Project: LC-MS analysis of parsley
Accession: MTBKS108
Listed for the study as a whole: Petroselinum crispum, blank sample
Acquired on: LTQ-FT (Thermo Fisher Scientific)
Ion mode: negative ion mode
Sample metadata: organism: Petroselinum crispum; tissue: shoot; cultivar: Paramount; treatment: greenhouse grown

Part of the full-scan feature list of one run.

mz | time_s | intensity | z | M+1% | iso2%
839.2833 | 1683 | 7.7e4 | 1 | 40 | 13
429.1069 | 1683 | 3.8e4 | - | - | -
744.2364 | 1683 | 2.7e4 | - | - | -
819.2579 | 1683 | 2.0e4 | - | - | -
375.1297 | 1683 | 1.7e4 | - | - | -
546.1461 | 1683 | 1.7e4 | - | - | -
381.1769 | 1683 | 1.7e4 | - | - | -
709.2612 | 1683 | 1.5e4 | - | - | -
713.2452 | 1683 | 1.4e4 | - | - | -
368.0980 | 1683 | 1.3e4 | 1 | 30 | -
541.0965 | 1683 | 1.0e4 | - | - | -
441.1613 | 1686 | 1.2e5 | 1 | 20 | 6
807.2946 | 1686 | 1.2e5 | 1 | 43 | 16
279.1086 | 1686 | 2.8e4 | - | - | -
345.0813 | 1686 | 1.8e4 | - | - | -
773.3433 | 1686 | 1.7e4 | - | - | -
643.2800 | 1686 | 1.4e4 | - | - | -
602.1250 | 1689 | 2.8e4 | - | - | -
641.1442 | 1689 | 2.4e4 | 1 | 25 | -
585.1469 | 1689 | 1.2e4 | - | - | -
827.2875 | 1689 | 1.0e4 | 1 | 39 | -
329.0876 | 1689 | 9.4e3 | - | - | -
327.1296 | 1692 | 1.1e5 | 1 | 13 | -
361.1139 | 1692 | 4.0e4 | 1 | 16 | -
391.1608 | 1692 | 2.7e4 | - | - | -
297.0978 | 1692 | 2.2e4 | - | - | -
478.0593 | 1692 | 1.9e4 | 1 | 19 | -
383.1559 | 1692 | 1.8e4 | - | - | -
759.2364 | 1692 | 1.7e4 | 1 | 36 | -
341.1450 | 1692 | 1.5e4 | - | - | -
518.1619 | 1696 | 2.8e4 | - | - | -
557.2079 | 1696 | 1.2e4 | - | - | -
477.1601 | 1696 | 9.7e3 | - | - | -
523.1694 | 1696 | 9.6e3 | - | - | -
887.2498 | 1701 | 1.3e5 | 1 | 48 | 22
891.2773 | 1701 | 1.1e5 | 1 | 41 | -
805.2784 | 1701 | 3.5e4 | - | - | -
682.1744 | 1701 | 2.6e4 | - | - | -
425.1659 | 1701 | 1.9e4 | - | - | -
723.2328 | 1701 | 1.6e4 | - | - | -
809.3105 | 1701 | 1.5e4 | - | - | -
707.2440 | 1701 | 1.3e4 | - | - | -
527.0852 | 1701 | 1.2e4 | - | - | -
925.2042 | 1701 | 1.1e4 | - | - | -
823.2894 | 1701 | 9.6e3 | - | - | -
311.1348 | 1706 | 5.8e4 | 1 | 10 | -
685.2021 | 1706 | 3.0e4 | - | - | -
487.1675 | 1706 | 1.2e4 | 1 | 29 | -
335.1346 | 1710 | 2.6e4 | - | - | -
627.1529 | 1710 | 1.9e4 | - | - | -
378.1334 | 1710 | 1.7e4 | - | - | -
397.1348 | 1710 | 1.1e4 | - | - | -
449.1540 | 1710 | 1.1e4 | - | - | -
463.1131 | 1713 | 2.0e4 | - | - | -
586.1293 | 1713 | 1.9e4 | 1 | 32 | -
609.1565 | 1713 | 1.7e4 | - | - | -
517.1587 | 1717 | 1.3e5 | - | - | -
411.1882 | 1717 | 3.2e4 | 1 | 18 | -
535.0801 | 1717 | 2.0e4 | - | - | -
403.1254 | 1717 | 1.2e4 | - | - | -
453.1616 | 1717 | 1.1e4 | - | - | -
528.1358 | 1717 | 9.4e3 | - | - | -
407.1557 | 1721 | 1.4e5 | 1 | 18 | -
361.1502 | 1721 | 6.9e4 | 1 | 17 | -
479.1764 | 1721 | 3.4e4 | - | - | -
535.1667 | 1721 | 3.4e4 | 1 | 29 | -
435.1505 | 1721 | 1.6e4 | - | - | -
513.1816 | 1721 | 1.5e4 | - | - | -
421.1349 | 1726 | 7.4e4 | 1 | 18 | -
461.1294 | 1726 | 6.0e4 | 1 | 16 | -
375.1296 | 1726 | 2.2e4 | - | - | -
327.1084 | 1726 | 1.9e4 | - | - | -
381.1400 | 1726 | 1.6e4 | - | - | -
303.0723 | 1726 | 1.6e4 | - | - | -
499.2009 | 1726 | 1.3e4 | - | - | -
263.1141 | 1726 | 9.5e3 | - | - | -
481.1923 | 1730 | 8.6e4 | 1 | 29 | -
773.3462 | 1730 | 2.2e4 | - | - | -
491.1403 | 1730 | 1.7e4 | - | - | -
643.2841 | 1730 | 1.2e4 | - | - | -
617.2063 | 1730 | 1.2e4 | 1 | 32 | -
922.1641 | 1730 | 1.0e4 | - | - | -
493.1578 | 1734 | 1.3e5 | 1 | 21 | -
565.1778 | 1734 | 6.9e4 | 1 | 25 | -
429.1401 | 1734 | 3.7e4 | 1 | 20 | -
293.0877 | 1734 | 3.0e4 | - | - | -
811.3215 | 1734 | 1.1e4 | - | - | -
401.1663 | 1738 | 9.3e4 | 1 | 14 | -
459.1718 | 1738 | 5.0e4 | 1 | 16 | -
413.1660 | 1738 | 4.4e4 | 1 | 17 | -
473.1874 | 1738 | 2.9e4 | 1 | 21 | -
359.1246 | 1738 | 1.9e4 | 1 | 21 | -
691.2081 | 1738 | 1.7e4 | - | - | -
531.1938 | 1738 | 1.6e4 | - | - | -
417.1402 | 1738 | 1.3e4 | - | - | -
243.0512 | 1738 | 1.2e4 | - | - | -
355.1625 | 1738 | 1.2e4 | - | - | -
1201.4308 | 1738 | 9.8e3 | - | - | -
323.1346 | 1742 | 5.3e4 | 1 | 14 | -
539.1977 | 1745 | 1.5e5 | 1 | 24 | -
611.2182 | 1745 | 4.2e4 | 1 | 27 | -
451.1461 | 1745 | 1.1e4 | 1 | 22 | -
335.1713 | 1745 | 1.1e4 | - | - | -
381.1766 | 1749 | 8.9e4 | 1 | 18 | -
363.1660 | 1749 | 7.2e4 | 1 | 20 | -
389.1087 | 1749 | 4.0e4 | - | - | -
563.1023 | 1749 | 3.0e4 | - | - | -
453.1956 | 1749 | 2.9e4 | - | - | -
364.1250 | 1749 | 2.2e4 | - | - | -
501.1826 | 1749 | 2.0e4 | 1 | 25 | -
393.1771 | 1753 | 3.4e4 | 1 | 19 | -
511.2018 | 1753 | 2.9e4 | 1 | 22 | -
435.1144 | 1753 | 2.0e4 | - | - | -
369.1404 | 1753 | 1.6e4 | - | - | -
464.0926 | 1753 | 1.6e4 | - | - | -
559.1330 | 1753 | 1.5e4 | - | - | -
465.1967 | 1753 | 1.2e4 | - | - | -
392.1129 | 1753 | 1.1e4 | - | - | -
399.1508 | 1756 | 1.4e5 | 1 | 19 | -
553.1770 | 1756 | 6.0e4 | 1 | 25 | -
443.1772 | 1756 | 5.2e4 | 1 | 19 | -
471.1716 | 1756 | 4.8e4 | 1 | 25 | -
507.1713 | 1756 | 4.1e4 | 1 | 24 | -
331.0670 | 1756 | 3.5e4 | 1 | 13 | -
625.1965 | 1756 | 2.7e4 | 1 | 23 | -
663.2734 | 1756 | 9.4e3 | - | - | -
397.1715 | 1759 | 4.4e4 | 1 | 18 | -
515.1970 | 1759 | 1.9e4 | 1 | 22 | -
385.1176 | 1759 | 1.3e4 | - | - | -
493.1597 | 1759 | 9.4e3 | - | - | -
439.1453 | 1762 | 7.1e4 | 1 | 21 | -
419.1196 | 1762 | 2.8e4 | 1 | 18 | -
301.0929 | 1766 | 7.9e4 | 1 | 13 | -
347.0988 | 1766 | 6.7e4 | 1 | 19 | -
346.1142 | 1766 | 5.5e4 | - | - | -
391.1239 | 1766 | 1.1e4 | - | - | -
391.1609 | 1771 | 1.1e5 | 1 | 18 | -
463.1795 | 1771 | 2.2e4 | - | - | -
613.2327 | 1771 | 1.3e4 | - | - | -
345.1548 | 1771 | 1.2e4 | - | - | -
315.0721 | 1775 | 2.2e4 | - | - | -
453.1643 | 1775 | 1.9e4 | 1 | 17 | -
223.0648 | 1775 | 1.4e4 | - | - | -
409.1346 | 1778 | 1.4e5 | 1 | 19 | -
513.2126 | 1778 | 5.7e4 | 1 | 24 | -
441.1618 | 1778 | 4.3e4 | 1 | 18 | -
395.1557 | 1778 | 4.0e4 | 1 | 20 | -
467.2121 | 1778 | 1.7e4 | - | - | -
451.0550 | 1778 | 1.4e4 | - | - | -
585.2407 | 1778 | 1.4e4 | - | - | -
475.1448 | 1778 | 1.0e4 | - | - | -
424.0635 | 1781 | 3.0e4 | - | - | -
411.1878 | 1781 | 2.7e4 | - | - | -
709.2165 | 1781 | 2.6e4 | - | - | -
449.1667 | 1781 | 2.3e4 | - | - | -
341.0875 | 1781 | 2.1e4 | - | - | -
503.1404 | 1781 | 2.1e4 | 1 | 25 | -
417.1037 | 1781 | 1.9e4 | 1 | 21 | -
739.2249 | 1781 | 1.5e4 | - | - | -
365.1822 | 1781 | 1.2e4 | - | - | -
767.2979 | 1781 | 1.0e4 | - | - | -
463.1096 | 1785 | 6.3e4 | - | - | -
401.1090 | 1785 | 2.5e4 | 1 | 17 | -
663.2507 | 1789 | 1.8e4 | 1 | 33 | -
456.1801 | 1795 | 1.7e4 | - | - | -
407.1558 | 1799 | 1.0e5 | 1 | 18 | -
768.1622 | 1799 | 1.0e5 | - | - | -
361.1504 | 1799 | 5.8e4 | 1 | 18 | -
661.2355 | 1799 | 3.2e4 | 1 | 31 | -
711.1412 | 1799 | 2.1e4 | - | - | -
464.1561 | 1799 | 2.1e4 | - | - | -
405.1772 | 1799 | 1.6e4 | 1 | 23 | -
249.0980 | 1799 | 1.4e4 | - | - | -
480.1869 | 1799 | 1.3e4 | - | - | -
771.2919 | 1799 | 1.1e4 | - | - | -
380.1560 | 1804 | 1.3e5 | - | - | -
593.1722 | 1804 | 2.9e4 | 1 | 29 | -
749.2473 | 1804 | 1.6e4 | 1 | 24 | -
335.0535 | 1804 | 1.1e4 | - | - | -
599.1617 | 1807 | 1.2e5 | 1 | 28 | 7
455.1767 | 1807 | 8.1e4 | - | - | -
323.1343 | 1807 | 4.8e4 | 1 | 15 | -
653.2273 | 1807 | 2.7e4 | 1 | 27 | -
615.1932 | 1807 | 2.4e4 | - | - | -
659.2198 | 1807 | 2.2e4 | - | - | -
609.2028 | 1807 | 2.2e4 | 1 | 29 | -
795.2930 | 1807 | 2.1e4 | 1 | 48 | -
755.2599 | 1807 | 1.8e4 | 1 | 32 | -
623.2174 | 1807 | 1.7e4 | - | - | -
607.1858 | 1807 | 9.5e3 | - | - | -
595.2235 | 1807 | 9.4e3 | - | - | -
433.1351 | 1811 | 7.8e4 | 1 | 19 | 5
449.2014 | 1811 | 7.5e4 | 1 | 26 | -
405.1399 | 1811 | 6.2e4 | 1 | 18 | -
479.1408 | 1811 | 4.6e4 | - | - | -
377.1449 | 1811 | 2.9e4 | 1 | 13 | -
733.2166 | 1811 | 1.7e4 | - | - | -
651.2106 | 1811 | 1.6e4 | - | - | -
307.1032 | 1811 | 9.6e3 | - | - | -
341.1447 | 1815 | 1.2e5 | 1 | 15 | -
